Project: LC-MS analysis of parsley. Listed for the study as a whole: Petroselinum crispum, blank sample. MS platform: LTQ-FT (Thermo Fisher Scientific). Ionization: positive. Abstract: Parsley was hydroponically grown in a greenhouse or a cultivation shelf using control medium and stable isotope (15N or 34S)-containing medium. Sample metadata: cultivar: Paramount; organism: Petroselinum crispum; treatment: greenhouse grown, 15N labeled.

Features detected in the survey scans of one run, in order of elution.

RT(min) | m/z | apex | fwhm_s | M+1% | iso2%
103.63 | 199.8069 | 2.7e5 | 15 | - | -
103.75 | 199.8069 | 1.8e5 | 13 | - | -
103.82 | 766.4644 | 1.4e5 | 14 | 39 | 8
103.91 | 435.2901 | 1.4e5 | 23 | 28 | 5
103.94 | 599.4089 | 1.1e7 | 19 | 46 | 7
103.94 | 615.4054 | 5.3e5 | 44 | 37 | -
103.94 | 299.7048 | 3.1e5 | 17 | 47 | -
103.94 | 583.4158 | 2.6e5 | 19 | 34 | 7
103.94 | 299.7088 | 1.9e5 | 17 | 45 | -
103.97 | 199.8068 | 3.5e5 | 15 | 46 | -
104.27 | 601.4221 | 2.1e5 | 12 | - | -
104.37 | 926.5853 | 5.6e5 | 24 | 47 | 11
104.41 | 505.3308 | 2.5e6 | 16 | 31 | 4
104.41 | 527.3135 | 8.3e5 | 20 | 30 | 4
104.41 | 1031.6402 | 4.8e5 | 16 | 66 | 22
104.41 | 536.3741 | 3.5e5 | 16 | 28 | 5
104.41 | 550.3901 | 1.7e5 | 16 | 38 | 7
104.44 | 543.2879 | 4.2e5 | 16 | 28 | 6
104.44 | 1026.6848 | 2.6e5 | 12 | 56 | 24
104.67 | 583.4154 | 1.5e5 | 18 | 30 | 16
105.09 | 651.1542 | 1.5e6 | 12 | 28 | -
105.54 | 651.1553 | 3.1e5 | 9 | 31 | 6
